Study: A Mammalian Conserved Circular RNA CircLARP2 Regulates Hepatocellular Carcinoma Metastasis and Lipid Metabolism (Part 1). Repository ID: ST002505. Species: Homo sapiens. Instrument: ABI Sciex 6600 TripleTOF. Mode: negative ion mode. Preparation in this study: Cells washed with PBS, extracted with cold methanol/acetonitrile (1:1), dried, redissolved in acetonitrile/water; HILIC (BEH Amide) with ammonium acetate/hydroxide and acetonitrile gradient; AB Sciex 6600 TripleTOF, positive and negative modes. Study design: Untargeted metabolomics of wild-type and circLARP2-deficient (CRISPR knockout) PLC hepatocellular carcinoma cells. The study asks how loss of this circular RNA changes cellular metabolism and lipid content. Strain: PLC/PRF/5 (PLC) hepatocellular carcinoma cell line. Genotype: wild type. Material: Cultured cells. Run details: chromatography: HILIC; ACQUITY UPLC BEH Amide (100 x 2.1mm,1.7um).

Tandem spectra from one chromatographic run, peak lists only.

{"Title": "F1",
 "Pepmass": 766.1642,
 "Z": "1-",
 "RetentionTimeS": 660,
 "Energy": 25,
 "peak_list": {"259.244": 7, "283.265": 43, "303.234": 100, "480.313": 7}}

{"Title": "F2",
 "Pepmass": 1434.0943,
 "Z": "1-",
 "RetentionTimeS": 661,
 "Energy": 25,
 "peak_list": {"253.218": 48, "255.234": 35, "281.250": 100, "282.251": 4, "283.265": 14, "452.278": 4, "716.527": 65}}

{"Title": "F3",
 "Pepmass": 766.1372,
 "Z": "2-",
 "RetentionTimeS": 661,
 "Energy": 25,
 "peak_list": {"259.244": 6, "283.265": 37, "303.234": 100, "480.312": 9}}

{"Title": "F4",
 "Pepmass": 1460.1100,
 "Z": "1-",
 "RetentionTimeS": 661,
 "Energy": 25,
 "peak_list": {"253.218": 7, "255.234": 4, "281.250": 100, "716.526": 7, "742.543": 28}}

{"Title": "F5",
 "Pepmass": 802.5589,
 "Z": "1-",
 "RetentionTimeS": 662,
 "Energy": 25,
 "peak_list": {"78.958": 31, "147.103": 9, "152.996": 54, "177.092": 8, "247.009": 9, "253.218": 49, "255.233": 19, "267.234": 59, "279.234": 90, "281.250": 100, "283.269": 16, "293.251": 23, "295.265": 9, "297.281": 80, "327.235": 53, "355.266": 19, "417.245": 12, "419.262": 19, "433.275": 43, "437.270": 10, "451.282": 10, "492.349": 24, "699.697": 8, "715.531": 63, "742.572": 89}}

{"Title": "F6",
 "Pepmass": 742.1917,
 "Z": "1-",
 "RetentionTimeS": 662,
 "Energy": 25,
 "peak_list": {"281.250": 100}}

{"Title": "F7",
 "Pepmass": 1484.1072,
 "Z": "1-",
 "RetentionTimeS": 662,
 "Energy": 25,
 "peak_list": {"253.218": 12, "255.234": 6, "259.245": 7, "281.249": 18, "283.265": 44, "303.234": 100, "480.311": 11, "716.533": 5, "766.544": 51}}

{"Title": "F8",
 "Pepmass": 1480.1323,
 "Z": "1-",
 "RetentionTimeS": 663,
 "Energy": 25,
 "peak_list": {"155.842": 6, "166.856": 5, "255.234": 100, "281.251": 14, "303.235": 19, "329.250": 6, "385.243": 5, "405.893": 5, "702.546": 78, "731.565": 6, "742.541": 7, "776.800": 5}}

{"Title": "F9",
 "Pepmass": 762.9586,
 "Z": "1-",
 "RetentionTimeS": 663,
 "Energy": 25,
 "peak_list": {"255.234": 100, "256.237": 10, "464.316": 7, "702.547": 23, "703.552": 9}}

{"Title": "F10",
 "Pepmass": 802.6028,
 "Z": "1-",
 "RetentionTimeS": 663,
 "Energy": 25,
 "peak_list": {"78.958": 30, "140.156": 9, "152.995": 62, "253.218": 51, "255.234": 24, "267.234": 51, "279.234": 84, "281.250": 100, "283.266": 36, "293.251": 39, "295.265": 12, "297.281": 63, "327.235": 49, "417.243": 14, "419.261": 27, "419.877": 10, "433.272": 42, "451.282": 19, "471.701": 9, "492.350": 15, "715.533": 60, "742.567": 70}}

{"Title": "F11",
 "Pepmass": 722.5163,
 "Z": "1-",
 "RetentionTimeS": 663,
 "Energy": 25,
 "peak_list": {"121.076": 5, "215.264": 8, "259.246": 7, "303.234": 100, "436.287": 15, "562.070": 7, "722.523": 14}}

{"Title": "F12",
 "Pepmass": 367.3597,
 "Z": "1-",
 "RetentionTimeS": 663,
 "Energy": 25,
 "peak_list": {"78.311": 2, "82.287": 2, "83.818": 2, "191.113": 2, "250.725": 2, "367.360": 100}}

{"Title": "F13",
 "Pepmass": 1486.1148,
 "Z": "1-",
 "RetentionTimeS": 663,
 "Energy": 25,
 "peak_list": {"281.250": 100, "742.543": 30}}

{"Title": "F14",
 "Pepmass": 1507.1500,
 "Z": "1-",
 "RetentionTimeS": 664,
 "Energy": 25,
 "peak_list": {"255.203": 5, "255.234": 100, "256.237": 26, "281.250": 86, "282.253": 21, "329.253": 4, "446.304": 5, "464.318": 10, "465.324": 4, "702.549": 39, "703.553": 29, "728.563": 42, "729.570": 38, "789.538": 5, "1144.109": 5}}

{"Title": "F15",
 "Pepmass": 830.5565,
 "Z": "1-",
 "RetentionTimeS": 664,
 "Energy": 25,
 "peak_list": {"112.985": 6, "253.218": 5, "255.234": 9, "279.234": 28, "281.250": 100, "283.266": 9, "307.266": 17, "770.574": 42}}

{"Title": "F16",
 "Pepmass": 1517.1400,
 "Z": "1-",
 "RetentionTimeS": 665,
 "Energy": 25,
 "peak_list": {"281.250": 100, "282.253": 26, "742.542": 20, "743.545": 17}}

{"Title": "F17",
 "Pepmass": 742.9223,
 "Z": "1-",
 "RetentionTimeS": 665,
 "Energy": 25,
 "peak_list": {"281.250": 100, "282.253": 14}}

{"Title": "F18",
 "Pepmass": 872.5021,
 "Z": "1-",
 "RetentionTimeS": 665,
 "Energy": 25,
 "peak_list": {"112.985": 39, "128.959": 15, "134.939": 7, "281.250": 59, "298.001": 15, "411.209": 21, "488.801": 9, "562.247": 43, "872.502": 100}}

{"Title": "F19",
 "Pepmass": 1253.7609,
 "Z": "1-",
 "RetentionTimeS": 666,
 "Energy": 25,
 "peak_list": {"96.960": 4, "143.946": 3, "145.893": 3, "301.907": 8, "625.986": 4, "1253.761": 100}}

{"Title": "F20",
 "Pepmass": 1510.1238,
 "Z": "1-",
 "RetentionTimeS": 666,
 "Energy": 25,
 "peak_list": {"135.289": 4, "140.012": 6, "255.233": 15, "256.237": 5, "259.246": 5, "281.250": 31, "282.253": 8, "283.265": 42, "301.952": 10, "303.234": 100, "305.252": 4, "480.314": 10, "705.566": 6, "729.561": 6, "742.544": 6, "766.543": 48, "792.562": 4}}

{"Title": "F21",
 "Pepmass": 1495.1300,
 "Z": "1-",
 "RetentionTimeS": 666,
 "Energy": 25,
 "peak_list": {"234.860": 5, "281.251": 19, "305.249": 22, "306.256": 7, "331.266": 100, "332.269": 36, "348.918": 5, "436.282": 8, "750.550": 33, "751.549": 32, "933.727": 5, "963.454": 6}}

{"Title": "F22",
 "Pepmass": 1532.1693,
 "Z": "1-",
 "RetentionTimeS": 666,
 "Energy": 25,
 "peak_list": {"255.234": 11, "281.250": 100, "464.316": 8, "728.563": 75, "788.580": 4}}

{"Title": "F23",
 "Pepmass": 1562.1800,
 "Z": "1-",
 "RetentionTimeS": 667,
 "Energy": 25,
 "peak_list": {"255.234": 15, "267.233": 7, "269.250": 11, "281.250": 100, "295.265": 12, "464.314": 6, "728.564": 42, "758.573": 39}}

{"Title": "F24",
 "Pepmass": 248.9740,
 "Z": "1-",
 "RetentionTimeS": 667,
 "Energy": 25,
 "peak_list": {"93.998": 1, "102.089": 1, "248.974": 100}}

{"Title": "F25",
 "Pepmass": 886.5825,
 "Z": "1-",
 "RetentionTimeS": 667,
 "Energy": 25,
 "peak_list": {"76.895": 4, "112.985": 100, "358.982": 4, "761.250": 5}}

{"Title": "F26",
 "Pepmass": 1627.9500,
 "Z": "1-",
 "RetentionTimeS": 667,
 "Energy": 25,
 "peak_list": {"87.008": 78, "87.125": 24, "89.023": 26, "89.162": 27, "101.519": 25, "112.985": 47, "113.892": 31, "120.522": 27, "150.044": 32, "281.250": 66, "290.089": 100, "357.333": 34}}

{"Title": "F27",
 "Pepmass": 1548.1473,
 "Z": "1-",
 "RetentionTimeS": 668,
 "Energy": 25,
 "peak_list": {"76.496": 5, "112.304": 4, "122.736": 4, "138.175": 5, "140.011": 4, "174.414": 5, "193.764": 4, "225.787": 4, "229.196": 7, "255.235": 8, "278.300": 4, "281.250": 42, "283.244": 47, "327.234": 100, "328.239": 7, "406.241": 4, "446.303": 9, "464.318": 28, "560.789": 4, "710.547": 5, "728.566": 15, "744.556": 15, "774.548": 82}}

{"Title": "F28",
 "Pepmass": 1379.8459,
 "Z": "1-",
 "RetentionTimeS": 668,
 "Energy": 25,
 "peak_list": {"105.923": 26, "113.024": 100, "119.034": 34, "136.150": 25, "141.160": 25, "161.045": 38, "232.933": 26, "301.940": 37, "301.964": 25, "361.225": 29, "738.153": 35, "1333.843": 50}}

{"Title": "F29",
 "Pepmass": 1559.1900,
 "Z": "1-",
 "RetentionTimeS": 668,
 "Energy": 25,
 "peak_list": {"255.234": 9, "281.250": 100, "282.253": 29, "728.563": 23, "729.568": 21, "754.579": 23, "755.583": 22}}

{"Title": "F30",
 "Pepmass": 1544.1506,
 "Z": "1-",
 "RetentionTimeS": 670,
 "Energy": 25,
 "peak_list": {"140.011": 6, "196.037": 5, "229.197": 4, "279.234": 9, "281.248": 12, "283.243": 42, "327.234": 100, "331.265": 5, "446.303": 11, "464.318": 29, "742.529": 4, "743.553": 5, "774.547": 89, "774.707": 6, "800.565": 5}}

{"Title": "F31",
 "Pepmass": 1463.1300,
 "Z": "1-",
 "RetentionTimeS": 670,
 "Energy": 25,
 "peak_list": {"140.011": 7, "253.218": 15, "255.231": 10, "279.234": 100, "280.238": 29, "281.250": 97, "282.254": 30, "283.266": 41, "284.268": 15, "301.904": 16, "534.335": 9, "611.208": 7, "717.531": 15, "742.543": 33, "743.545": 44, "800.588": 10, "1060.848": 9}}

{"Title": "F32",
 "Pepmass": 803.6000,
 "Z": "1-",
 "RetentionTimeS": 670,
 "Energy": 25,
 "peak_list": {"78.958": 24, "152.996": 44, "168.042": 12, "181.814": 10, "253.218": 18, "255.234": 24, "279.234": 22, "281.250": 100, "282.252": 20, "283.267": 38, "284.270": 23, "293.249": 50, "294.254": 46, "295.270": 12, "297.282": 37, "298.285": 20, "301.900": 30, "329.249": 18, "412.370": 11, "419.259": 13, "420.263": 19, "431.974": 12, "434.278": 18, "716.536": 53, "743.596": 55, "744.568": 21}}

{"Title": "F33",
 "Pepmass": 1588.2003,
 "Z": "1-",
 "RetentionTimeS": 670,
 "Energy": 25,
 "peak_list": {"91.574": 4, "255.234": 7, "267.235": 9, "269.250": 8, "281.250": 100, "283.243": 8, "295.266": 13, "327.233": 22, "328.237": 7, "464.316": 5, "728.560": 22, "754.577": 24, "758.574": 19, "774.547": 16, "775.550": 7, "784.591": 23}}

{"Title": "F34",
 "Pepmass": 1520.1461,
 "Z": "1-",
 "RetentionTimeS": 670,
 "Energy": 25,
 "peak_list": {"140.012": 4, "229.197": 5, "279.235": 4, "283.244": 40, "327.234": 100, "328.238": 16, "331.266": 9, "446.306": 7, "464.317": 27, "750.553": 5, "774.547": 69, "775.552": 17, "776.556": 8}}

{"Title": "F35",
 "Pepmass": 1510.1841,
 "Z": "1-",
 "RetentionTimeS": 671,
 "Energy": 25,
 "peak_list": {"255.234": 100, "256.238": 6, "281.249": 14, "282.252": 5, "303.235": 6, "466.333": 6, "704.563": 42, "705.568": 8, "729.565": 6, "730.579": 42}}

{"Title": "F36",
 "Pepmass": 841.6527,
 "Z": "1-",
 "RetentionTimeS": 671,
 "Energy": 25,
 "peak_list": {"78.958": 8, "168.043": 21, "303.233": 8, "304.237": 10, "305.247": 10, "306.253": 6, "327.235": 5, "781.624": 100}}

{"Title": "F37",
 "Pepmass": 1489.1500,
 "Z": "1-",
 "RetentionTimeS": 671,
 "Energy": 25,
 "peak_list": {"279.234": 100, "280.237": 30, "281.250": 56, "282.251": 14, "283.266": 30, "284.270": 9, "301.944": 6, "307.264": 6, "742.543": 33, "743.546": 40}}

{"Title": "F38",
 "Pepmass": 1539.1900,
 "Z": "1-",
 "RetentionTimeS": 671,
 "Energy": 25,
 "peak_list": {"180.440": 7, "254.923": 7, "255.234": 100, "256.237": 26, "257.241": 8, "267.235": 11, "269.251": 10, "279.233": 16, "281.250": 54, "282.252": 17, "283.262": 9, "295.265": 9, "305.250": 11, "525.487": 8, "704.562": 26, "705.560": 17, "730.579": 15, "731.581": 15, "732.580": 24, "733.590": 12, "758.578": 27, "759.572": 34, "1188.397": 8}}

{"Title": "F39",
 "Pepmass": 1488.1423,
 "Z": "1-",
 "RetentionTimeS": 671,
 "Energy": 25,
 "peak_list": {"140.011": 4, "279.234": 100, "280.239": 7, "281.250": 62, "282.253": 4, "283.265": 30, "307.267": 6, "480.312": 4, "742.543": 56, "743.547": 9}}

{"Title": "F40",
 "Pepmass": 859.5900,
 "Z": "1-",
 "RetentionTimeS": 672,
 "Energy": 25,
 "peak_list": {"112.985": 100, "113.988": 5, "306.252": 5, "307.257": 5, "799.602": 6}}

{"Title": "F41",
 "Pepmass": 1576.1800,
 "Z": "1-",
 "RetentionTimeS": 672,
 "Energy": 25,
 "peak_list": {"97.791": 17, "110.160": 18, "112.985": 36, "117.376": 18, "133.449": 22, "141.470": 21, "147.876": 18, "159.136": 18, "178.646": 21, "214.559": 17, "255.234": 67, "281.250": 70, "282.497": 18, "283.244": 40, "284.249": 22, "301.904": 42, "327.234": 100, "328.238": 64, "464.323": 29, "479.145": 20, "517.952": 19, "525.793": 19, "730.586": 36, "770.578": 30, "774.549": 49, "775.553": 62, "776.555": 34, "846.067": 19}}

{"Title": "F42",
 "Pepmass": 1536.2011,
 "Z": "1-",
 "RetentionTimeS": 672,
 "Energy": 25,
 "peak_list": {"255.234": 100, "256.236": 5, "281.250": 30, "282.254": 5, "492.347": 7, "730.579": 89, "731.585": 6, "790.603": 5}}

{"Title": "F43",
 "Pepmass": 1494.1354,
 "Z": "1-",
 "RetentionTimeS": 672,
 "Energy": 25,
 "peak_list": {"140.012": 4, "229.196": 7, "281.251": 5, "283.243": 42, "301.898": 7, "305.250": 39, "327.234": 100, "327.276": 6, "328.238": 5, "331.268": 24, "418.275": 4, "436.287": 7, "446.303": 6, "464.316": 24, "724.537": 11, "750.552": 12, "774.548": 80, "775.553": 6, "1032.633": 4, "1384.457": 4, "1471.070": 5}}

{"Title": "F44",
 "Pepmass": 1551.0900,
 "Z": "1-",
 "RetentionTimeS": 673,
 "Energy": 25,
 "peak_list": {"75.554": 7, "191.209": 7, "255.234": 35, "281.249": 31, "283.244": 46, "284.248": 11, "301.898": 10, "327.234": 100, "328.239": 45, "331.266": 16, "332.265": 10, "464.316": 24, "730.571": 11, "731.585": 11, "745.560": 12, "750.557": 11, "751.556": 10, "774.550": 43, "775.549": 61, "804.562": 9, "805.549": 9, "1035.329": 8, "1048.788": 7, "1224.194": 7, "1483.010": 9}}

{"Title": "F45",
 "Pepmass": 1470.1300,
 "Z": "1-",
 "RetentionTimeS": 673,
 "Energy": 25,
 "peak_list": {"305.250": 100, "306.253": 4, "331.265": 8, "436.282": 10, "724.532": 37, "725.534": 4, "750.546": 5}}

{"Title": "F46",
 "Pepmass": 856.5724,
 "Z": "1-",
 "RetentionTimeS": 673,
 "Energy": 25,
 "peak_list": {"112.985": 13, "168.042": 4, "255.235": 7, "279.234": 8, "281.250": 12, "283.266": 32, "305.250": 100, "307.265": 11, "333.282": 15, "508.343": 6, "796.590": 44}}

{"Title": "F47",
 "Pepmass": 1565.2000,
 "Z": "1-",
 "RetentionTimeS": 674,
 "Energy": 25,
 "peak_list": {"87.098": 7, "93.531": 6, "104.634": 6, "150.007": 6, "255.234": 87, "256.238": 16, "267.235": 15, "268.241": 7, "269.250": 16, "281.250": 100, "282.254": 29, "295.266": 20, "303.234": 8, "331.264": 9, "433.052": 7, "447.443": 8, "448.745": 7, "492.347": 9, "629.056": 8, "730.577": 35, "731.585": 41, "758.577": 33, "759.577": 44, "784.583": 10, "1229.720": 9, "1543.121": 8}}

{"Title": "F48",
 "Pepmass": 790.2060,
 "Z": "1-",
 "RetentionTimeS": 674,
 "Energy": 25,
 "peak_list": {"255.234": 100, "281.250": 37, "492.349": 6, "730.579": 60}}

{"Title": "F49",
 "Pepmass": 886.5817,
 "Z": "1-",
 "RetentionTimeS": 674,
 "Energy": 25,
 "peak_list": {"112.985": 100, "306.314": 9, "326.694": 9, "641.903": 9}}

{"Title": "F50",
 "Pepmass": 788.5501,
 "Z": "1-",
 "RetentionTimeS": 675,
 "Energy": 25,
 "peak_list": {"253.218": 11, "255.234": 11, "281.250": 100, "283.266": 4, "464.316": 7, "728.564": 39}}

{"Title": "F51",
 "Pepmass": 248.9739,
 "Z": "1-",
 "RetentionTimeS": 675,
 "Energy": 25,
 "peak_list": {"112.985": 1, "134.984": 1, "248.974": 100}}
